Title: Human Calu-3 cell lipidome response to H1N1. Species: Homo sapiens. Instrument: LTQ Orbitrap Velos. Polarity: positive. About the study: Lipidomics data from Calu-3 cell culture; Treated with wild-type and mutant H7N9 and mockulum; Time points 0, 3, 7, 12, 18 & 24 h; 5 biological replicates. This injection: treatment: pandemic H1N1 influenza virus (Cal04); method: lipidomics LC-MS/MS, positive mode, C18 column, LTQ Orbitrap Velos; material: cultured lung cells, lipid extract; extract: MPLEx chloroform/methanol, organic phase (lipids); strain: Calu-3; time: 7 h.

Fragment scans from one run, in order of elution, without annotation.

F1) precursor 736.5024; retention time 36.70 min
strong (>30%): 183.999
medium (5-30%): 718.599
weak (<5%): 480.271 553.514 595.397 615.580 651.254 676.555 678.431 719.533

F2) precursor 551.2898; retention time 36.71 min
strong (>30%): 208.981 224.976 250.991 281.001 551.289
medium (5-30%): 97.100 111.115 207.981 222.974 223.975 249.990 269.001 278.983 280.000 299.012 477.253
weak (<5%): 125.131 206.980 248.988 268.000 277.985 298.010

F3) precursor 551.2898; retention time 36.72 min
strong (>30%): 389.365 461.310 477.294 491.293 495.332 532.582 533.485 534.307
medium (5-30%): 221.058 281.069 297.034 350.207 379.390 466.353 467.219 468.674 478.312 492.795 493.443 506.363 542.797 543.424

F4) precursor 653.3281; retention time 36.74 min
strong (>30%): 117.009 245.090 353.183 383.193 391.102 447.163 653.327
medium (5-30%): 147.019 165.029 189.028 211.049 241.059 259.010 297.121 323.173 335.039 347.172 361.091 369.178 401.204 417.153 597.266

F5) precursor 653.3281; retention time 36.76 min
strong (>30%): 447.182
medium (5-30%): 353.219 391.080 597.280
weak (<5%): 369.163 383.260 401.195 635.562

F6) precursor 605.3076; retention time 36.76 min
strong (>30%): 605.307
medium (5-30%): 225.064 269.126 337.188 399.143
weak (<5%): 95.084 97.100 109.100 121.100 149.034 161.094 251.116 279.111 281.126 315.087 335.173

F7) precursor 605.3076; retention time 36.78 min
strong (>30%): 399.128
medium (5-30%): 225.014 269.117 279.135 335.228 337.177
weak (<5%): 161.056 206.994 213.087 281.103 315.080 587.322

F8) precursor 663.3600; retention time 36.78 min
strong (>30%): 184.071 605.306
medium (5-30%): 185.074 399.143 495.260 527.292 551.321
weak (<5%): 109.099 359.113 379.701 607.392

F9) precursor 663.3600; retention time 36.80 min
strong (>30%): 605.343 607.391
medium (5-30%): 184.062 185.003 527.338 551.401 645.403 646.470
weak (<5%): 319.082 575.043 578.180 603.652 608.117

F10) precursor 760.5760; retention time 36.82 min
strong (>30%): 183.988 742.546
medium (5-30%): 505.173 575.648 580.436 675.366 701.397 725.354 743.487
weak (<5%): 281.058 416.232 464.378 482.427 496.428 503.185 504.349 547.409 606.742 619.616 702.473 704.249 724.398

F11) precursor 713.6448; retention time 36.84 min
strong (>30%): 368.991 654.914 695.836 696.591 713.651
medium (5-30%): 385.348 572.465 573.445 585.211 615.742 628.370 629.176 640.480 650.590 653.542 655.607 670.121 671.486 677.838 683.249 695.117 704.999

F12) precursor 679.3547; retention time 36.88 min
strong (>30%): 184.071
medium (5-30%): 128.952 133.084 169.842 182.143 185.073 236.118 291.228 296.917 318.686 406.107 481.836 561.426 635.078

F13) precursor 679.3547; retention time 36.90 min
strong (>30%): 621.332 661.317 662.463
medium (5-30%): 184.043 291.206 318.359 335.011 341.188 419.715 441.308 476.380 494.016 505.479 513.462 581.418 590.350 594.200 599.932 604.446 619.519 633.438 652.496

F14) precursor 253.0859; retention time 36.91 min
strong (>30%): 108.925 116.967 168.982 195.033 229.920
medium (5-30%): 95.084 109.100 123.115 126.935 132.961 150.954 150.972 193.000 196.167 211.028 235.201 239.916
weak (<5%): 98.983 207.209 213.843 235.124 235.162

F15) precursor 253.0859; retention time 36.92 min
strong (>30%): 192.889 194.953 210.954 235.091
medium (5-30%): 137.156 165.164 169.116 175.010 176.825 207.150 217.200 225.239 236.118
weak (<5%): 111.039 121.085 123.042 141.031 150.977 153.075 171.062 179.179 196.108

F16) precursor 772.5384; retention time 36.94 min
strong (>30%): 184.054 754.623
medium (5-30%): 429.365 504.441 508.340 552.309 553.499 589.651 674.636 684.708 709.340 712.783 713.646 728.634 729.540 742.742 755.630
weak (<5%): 246.106 335.269 393.424 687.680 699.044

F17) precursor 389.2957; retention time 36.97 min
strong (>30%): 371.160 372.247
medium (5-30%): 166.929 203.169 212.246 234.065 279.117 317.016 329.255 331.125 343.073 346.284 353.277 358.775 361.276 380.893 387.303
weak (<5%): 137.039 281.345 287.197 304.053 330.190

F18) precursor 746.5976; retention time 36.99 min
strong (>30%): 184.011
medium (5-30%): 547.375 605.650 728.648 729.588
weak (<5%): 219.152 473.365 478.293 561.644 660.885 686.364 687.564 688.612 719.734

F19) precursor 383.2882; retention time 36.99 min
strong (>30%): 109.100 309.242 327.252 365.315
medium (5-30%): 91.899 95.085 98.975 112.989 159.115 161.106 237.925 247.240 325.280 327.072 338.884 365.268

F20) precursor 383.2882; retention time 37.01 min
strong (>30%): 365.285
medium (5-30%): 163.189 179.107 239.215 247.205 251.157 253.162 295.278 301.318 309.272 323.225 324.259 325.171 327.334 341.239 366.217
weak (<5%): 171.116 219.007 321.282 337.085 347.235 363.046

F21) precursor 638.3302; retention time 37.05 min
strong (>30%): 526.175 582.237
medium (5-30%): 393.079 394.083 525.172 581.233 621.301
weak (<5%): 133.083 184.071 311.291 337.017 338.023 469.103 470.117

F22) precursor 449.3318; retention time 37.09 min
strong (>30%): 389.303 393.147 431.437 432.418
medium (5-30%): 155.080 193.133 250.271 256.314 300.060 313.248 315.223 317.350 353.436 361.303 364.222 366.656 386.420 391.271 392.134 405.337 414.163 440.379

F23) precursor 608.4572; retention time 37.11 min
strong (>30%): 183.969
medium (5-30%): 590.430 591.367
weak (<5%): 185.041 547.432

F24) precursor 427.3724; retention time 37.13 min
strong (>30%): 101.059 111.043 129.053
weak (<5%): 95.084 108.082 109.100 117.877 128.137 137.104 147.063 198.931 203.103 211.035 259.724 269.209 385.313 396.787

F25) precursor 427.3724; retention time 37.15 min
strong (>30%): 269.171
medium (5-30%): 129.021 287.160 409.336 410.365
weak (<5%): 111.054 141.183 367.226 427.375

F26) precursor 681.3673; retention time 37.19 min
strong (>30%): 621.301
medium (5-30%): 184.071 262.249
weak (<5%): 245.111 263.252 298.373 377.088 393.672 518.481 581.155 613.022

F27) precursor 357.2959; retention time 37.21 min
strong (>30%): 115.037 267.964 316.854
medium (5-30%): 227.922 237.917 287.003 326.849
weak (<5%): 128.951 133.048 209.913 286.008 298.842 317.858

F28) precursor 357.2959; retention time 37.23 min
strong (>30%): 115.027 245.150 339.226
medium (5-30%): 113.154 133.071 227.097 296.855 311.289 340.194 348.765
weak (<5%): 231.134 269.157 272.002 273.128 283.228 299.109 321.277 347.729

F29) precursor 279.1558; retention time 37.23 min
strong (>30%): 149.021
medium (5-30%): 93.980 95.084 109.100 121.099 123.078 123.116 255.909 261.178 261.218

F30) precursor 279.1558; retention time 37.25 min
strong (>30%): 205.055
medium (5-30%): 148.992 166.978 219.085 233.253 243.210 251.257 261.214
weak (<5%): 159.067 203.156 237.802 241.892

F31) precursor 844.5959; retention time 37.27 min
strong (>30%): 659.697 826.653
medium (5-30%): 184.028 510.384 661.489 757.497 759.500 785.590 788.430 808.581 812.150 827.489
weak (<5%): 437.350 492.504 519.177 524.835 646.387 657.550 704.551 724.533 797.543 812.845

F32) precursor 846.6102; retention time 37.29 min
strong (>30%): 661.639 787.575 828.681 846.606
medium (5-30%): 184.023 360.219 510.427 512.746 620.508 660.550 663.563 726.647 758.499 759.498 784.317 786.264 790.730 798.504 803.469 811.632 816.090 829.410

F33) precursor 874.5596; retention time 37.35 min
strong (>30%): 184.071
medium (5-30%): 404.332 633.598 687.874 691.524 787.422
weak (<5%): 108.020 122.979 149.815 428.019 430.155 431.951 448.192 614.446 625.555 742.400 833.023

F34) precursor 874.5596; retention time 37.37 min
strong (>30%): 689.710 787.573 856.703
medium (5-30%): 184.174 287.045 590.350 636.299 728.577 754.438 772.067 789.432 804.980 811.621 815.663 816.791 838.679 844.478 848.750 857.602
weak (<5%): 647.377 732.655 744.568

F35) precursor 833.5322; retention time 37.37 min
strong (>30%): 184.071
medium (5-30%): 185.075 219.171 650.521 746.468
weak (<5%): 139.036 176.095 339.694 530.380 554.218 585.664 720.861

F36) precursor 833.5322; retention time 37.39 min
strong (>30%): 648.461 746.564 774.626 815.705
medium (5-30%): 183.978 219.145 355.057 356.052 521.183 552.436 591.887 601.511 650.742 665.459 672.872 716.918 745.622 770.594 773.679 800.991 805.650 816.782

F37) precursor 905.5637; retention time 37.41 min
strong (>30%): 552.457 644.471 645.535 818.660 820.455 845.723 846.822 861.648 887.820
medium (5-30%): 287.067 521.777 525.306 594.286 647.702 685.681 691.451 723.097 742.617 764.819 827.784 849.494 888.713

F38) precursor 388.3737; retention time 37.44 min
strong (>30%): 91.053 133.084 296.328
medium (5-30%): 92.868 169.879 170.019 177.111 275.858 328.951 339.217

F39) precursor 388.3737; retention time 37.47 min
strong (>30%): 371.290
medium (5-30%): 370.239 388.377
weak (<5%): 203.179 238.235 255.294 303.045 326.191 343.085 346.704 352.265

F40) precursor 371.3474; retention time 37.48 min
strong (>30%): 241.102 259.141 328.937 355.091
medium (5-30%): 97.105 111.096 125.069 128.944 147.065 195.057 353.237
weak (<5%): 139.145 153.179 167.133 181.173 209.232 223.130 268.295 295.157 297.345 311.004 362.742

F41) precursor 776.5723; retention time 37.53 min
strong (>30%): 184.078 591.551 758.568
medium (5-30%): 376.664 413.374 512.454 517.479 626.285 635.684 655.191 659.452 678.775 680.226 691.357 696.600 713.512 740.886 750.116 759.614 767.532 774.265
weak (<5%): 644.607

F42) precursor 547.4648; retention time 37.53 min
strong (>30%): 93.069 95.084 97.100 109.100 121.100 135.115
medium (5-30%): 107.084 111.116 119.084 123.115 133.084 137.131 149.131 172.003 191.174 242.878 253.235 287.255 335.935 424.917 425.138 547.468

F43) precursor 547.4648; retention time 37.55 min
strong (>30%): 529.350 530.444
medium (5-30%): 135.078 218.998 237.262 263.244 265.255 305.177 393.398 404.325 425.385 449.172 461.925 471.389 487.482 488.514 489.416 505.416 511.338 517.500 531.342 539.186

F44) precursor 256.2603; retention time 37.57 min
strong (>30%): 238.296 239.118
medium (5-30%): 158.134 181.228 196.147 196.908 200.216 210.120 215.075
weak (<5%): 100.133 139.110 160.124 171.161 177.106 183.222 198.159 199.189 210.952 213.007 214.233 220.281 239.958

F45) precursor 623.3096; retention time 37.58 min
strong (>30%): 623.309
medium (5-30%): 434.151 435.154
weak (<5%): 147.115 148.118 189.161 190.165 239.042 244.994 295.105 296.108 322.028 377.087 378.090 379.092 433.149 511.185 567.246

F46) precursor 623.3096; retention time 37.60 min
strong (>30%): 434.260 435.152 511.193 567.325
medium (5-30%): 242.175 272.241 335.279 336.275 337.280 378.155 433.180 455.192 510.243 566.358
weak (<5%): 241.185 271.191 273.235 279.348 281.175 322.060 377.143 379.009

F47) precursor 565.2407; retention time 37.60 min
strong (>30%): 215.140 223.049 271.202 279.111 335.173 453.117 509.178 565.240
medium (5-30%): 104.106 159.078 175.013 193.038 213.161 241.059 243.171 297.121 377.087 397.055
weak (<5%): 121.100 197.130 231.075 241.191

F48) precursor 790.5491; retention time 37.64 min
strong (>30%): 183.984 605.625 772.453
medium (5-30%): 435.304 461.354 471.277 579.367 589.256 628.435 643.416 646.177 649.495 718.659 730.759 731.612 747.456 754.306 773.417 781.510
weak (<5%): 591.623 671.380 685.663

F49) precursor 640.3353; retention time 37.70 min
strong (>30%): 584.148 623.433
medium (5-30%): 212.988 221.198 283.227 315.048 329.788 331.382 354.397 397.448 438.337 505.396 528.171 546.476 580.633 582.417 591.092 596.481 597.246 612.768 622.724 624.094

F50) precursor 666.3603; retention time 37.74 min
strong (>30%): 223.048 279.111 433.148 453.116 509.178 621.301
medium (5-30%): 147.115 215.140 244.994 271.202 335.173 377.086 397.055
weak (<5%): 159.078 193.038 213.161 241.059 243.171 295.105 297.121 321.024 565.240

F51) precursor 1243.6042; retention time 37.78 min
strong (>30%): 621.303 622.424 623.413
medium (5-30%): 1158.790 1185.012 1188.356 1226.809 1234.559
weak (<5%): 335.248 433.849 509.328 1102.851 1146.343 1211.037 1211.873 1226.020 1228.245

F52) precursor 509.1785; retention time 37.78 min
strong (>30%): 223.049 453.117
medium (5-30%): 241.059 279.111 297.121 397.055 509.178
weak (<5%): 143.084 159.078 175.013 205.038

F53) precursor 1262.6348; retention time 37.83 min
strong (>30%): 951.891 1057.556
medium (5-30%): 775.033 804.240 952.721 1220.983 1244.531
weak (<5%): 621.626 1036.504

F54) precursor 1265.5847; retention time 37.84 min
strong (>30%): 643.321 644.308 645.290

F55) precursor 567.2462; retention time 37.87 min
strong (>30%): 511.184 567.245
medium (5-30%): 215.139 223.049 224.052 271.202 272.206 273.209 279.111 280.114 281.117 377.087 378.089 379.090 454.122 455.122 510.186
weak (<5%): 159.078 216.144 217.145 337.178 545.319

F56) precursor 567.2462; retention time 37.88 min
strong (>30%): 511.188
medium (5-30%): 271.220 272.223 273.157 336.229 337.134 455.170 510.205
weak (<5%): 279.118 335.231 378.190 379.138

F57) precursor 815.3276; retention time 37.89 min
strong (>30%): 505.693 515.377 596.620 753.502 757.294
medium (5-30%): 490.330 493.224 622.151 632.639 756.534 772.116

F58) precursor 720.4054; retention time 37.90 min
strong (>30%): 201.175 520.414 621.467 649.562 676.404
medium (5-30%): 463.327 515.072 601.402 635.829 661.977 665.392

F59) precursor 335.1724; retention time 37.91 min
strong (>30%): 243.126 271.177 279.097
medium (5-30%): 213.242 215.153 223.060 277.231 281.233 283.177
weak (<5%): 193.077 205.044 249.147 253.222 255.260 305.237

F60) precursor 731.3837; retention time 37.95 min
strong (>30%): 184.071
medium (5-30%): 111.090 185.073 397.048 643.282
weak (<5%): 111.053 121.920 135.081 141.876 175.898 223.046 230.062 310.842 374.712

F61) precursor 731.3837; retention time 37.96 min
strong (>30%): 439.436 572.426 585.734 586.692 646.311 704.291 713.467 714.286 722.222
medium (5-30%): 186.141 239.157 382.985 566.113 619.277 644.975 673.728 675.342

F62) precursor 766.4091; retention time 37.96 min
strong (>30%): 128.105 184.070
medium (5-30%): 146.115
weak (<5%): 124.999 185.074 453.095 509.158 542.706 683.226

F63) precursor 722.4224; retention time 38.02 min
strong (>30%): 100.111 102.090 102.126 184.071
medium (5-30%): 101.114 185.074
weak (<5%): 102.065 453.101 623.308
